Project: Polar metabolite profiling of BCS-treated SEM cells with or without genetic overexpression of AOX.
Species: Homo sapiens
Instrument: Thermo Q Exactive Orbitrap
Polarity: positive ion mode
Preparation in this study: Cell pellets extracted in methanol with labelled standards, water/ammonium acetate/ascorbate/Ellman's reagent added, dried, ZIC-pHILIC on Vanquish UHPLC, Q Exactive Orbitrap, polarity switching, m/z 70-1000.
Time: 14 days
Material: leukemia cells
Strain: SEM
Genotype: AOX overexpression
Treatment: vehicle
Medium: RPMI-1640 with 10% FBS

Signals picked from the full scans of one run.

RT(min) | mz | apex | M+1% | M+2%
7.34 | 506.345 | 8.7e4 | - | -
7.34 | 231.133 | 8.0e4 | - | -
7.34 | 312.113 | 6.8e4 | - | -
7.34 | 79.021 | 6.6e4 | - | -
7.34 | 368.262 | 6.2e4 | - | -
7.34 | 187.096 | 5.7e4 | - | -
7.34 | 291.252 | 5.4e4 | - | -
7.34 | 293.173 | 5.4e4 | - | -
7.34 | 438.376 | 4.8e4 | - | -
7.34 | 107.070 | 4.8e4 | - | -
7.34 | 235.169 | 4.4e4 | - | -
7.34 | 403.228 | 3.9e4 | - | -
7.36 | 174.997 | 2.4e5 | - | -
7.36 | 158.092 | 1.5e5 | - | -
7.36 | 155.045 | 1.4e5 | - | -
7.36 | 778.507 | 1.1e5 | 64 | -
7.36 | 501.388 | 1.1e5 | - | -
7.36 | 328.010 | 1.1e5 | - | -
7.36 | 219.018 | 8.6e4 | - | -
7.36 | 181.122 | 7.9e4 | - | -
7.36 | 164.143 | 6.3e4 | - | -
7.36 | 147.091 | 6.2e4 | - | -
7.36 | 81.044 | 5.9e4 | - | -
7.36 | 400.241 | 4.9e4 | - | -
7.36 | 270.278 | 4.2e4 | - | -
7.39 | 146.117 | 2.3e5 | - | -
7.39 | 327.157 | 2.1e5 | - | -
7.39 | 121.087 | 2.0e5 | - | -
7.39 | 366.049 | 1.7e5 | - | -
7.39 | 356.121 | 1.4e5 | - | -
7.39 | 150.127 | 1.2e5 | - | -
7.39 | 235.153 | 8.1e4 | - | -
7.39 | 228.086 | 6.6e4 | - | -
7.39 | 139.111 | 6.3e4 | - | -
7.39 | 333.171 | 6.3e4 | - | -
7.39 | 451.005 | 6.1e4 | - | -
7.39 | 152.128 | 6.1e4 | - | -
7.39 | 74.072 | 5.9e4 | - | -
7.39 | 156.138 | 5.7e4 | - | -
7.39 | 403.303 | 5.3e4 | - | -
7.39 | 103.955 | 4.6e4 | - | -
7.39 | 276.195 | 4.6e4 | - | -
7.41 | 321.127 | 1.4e5 | - | -
7.41 | 354.200 | 9.1e4 | - | -
7.41 | 293.195 | 8.9e4 | - | -
7.41 | 73.065 | 6.4e4 | - | -
7.41 | 152.070 | 6.2e4 | - | -
7.41 | 177.112 | 6.0e4 | - | -
7.41 | 221.138 | 6.0e4 | - | -
7.41 | 177.054 | 5.6e4 | - | -
7.41 | 179.127 | 5.1e4 | - | -
7.41 | 184.112 | 5.0e4 | - | -
7.41 | 247.226 | 4.8e4 | - | -
7.41 | 203.062 | 3.8e4 | - | -
7.44 | 294.053 | 3.5e5 | 16 | -
7.44 | 234.096 | 1.3e5 | - | -
7.44 | 295.210 | 9.4e4 | - | -
7.44 | 127.075 | 8.9e4 | - | -
7.44 | 393.289 | 8.4e4 | - | -
7.44 | 185.117 | 7.9e4 | - | -
7.44 | 197.044 | 7.5e4 | - | -
7.44 | 236.997 | 7.1e4 | - | -
7.44 | 176.139 | 6.8e4 | - | -
7.44 | 389.030 | 5.3e4 | - | -
7.44 | 75.055 | 5.3e4 | - | -
7.44 | 307.112 | 5.2e4 | - | -
7.44 | 193.133 | 4.8e4 | - | -
7.44 | 230.174 | 4.7e4 | - | -
7.44 | 186.112 | 4.7e4 | - | -
7.44 | 448.348 | 4.5e4 | - | -
7.44 | 310.221 | 4.3e4 | - | -
7.44 | 143.106 | 3.5e4 | - | -
7.46 | 241.154 | 4.2e5 | 14 | -
7.46 | 203.138 | 2.2e5 | - | -
7.46 | 130.122 | 1.5e5 | - | -
7.46 | 323.107 | 6.6e4 | - | -
7.46 | 330.007 | 6.4e4 | - | -
7.46 | 499.065 | 5.7e4 | - | -
7.46 | 202.143 | 4.9e4 | - | -
7.46 | 326.252 | 4.8e4 | - | -
7.46 | 133.101 | 4.3e4 | - | -
7.46 | 137.096 | 3.9e4 | - | -
7.49 | 194.117 | 2.2e5 | - | -
7.49 | 308.132 | 1.4e5 | - | -
7.49 | 123.040 | 1.2e5 | - | -
7.49 | 178.159 | 7.6e4 | - | -
7.49 | 279.092 | 7.2e4 | - | -
7.49 | 227.054 | 6.7e4 | - | -
7.49 | 184.038 | 6.0e4 | - | -
7.49 | 722.503 | 5.8e4 | - | -
7.49 | 384.293 | 5.8e4 | - | -
7.49 | 213.148 | 4.5e4 | - | -
7.51 | 285.057 | 4.4e5 | - | -
7.51 | 115.039 | 1.6e5 | - | -
7.51 | 192.098 | 1.4e5 | - | -
7.51 | 230.065 | 1.1e5 | - | -
7.51 | 367.047 | 8.6e4 | - | -
7.51 | 301.030 | 8.5e4 | - | -
7.51 | 319.062 | 8.1e4 | - | -
7.51 | 150.076 | 7.5e4 | - | -
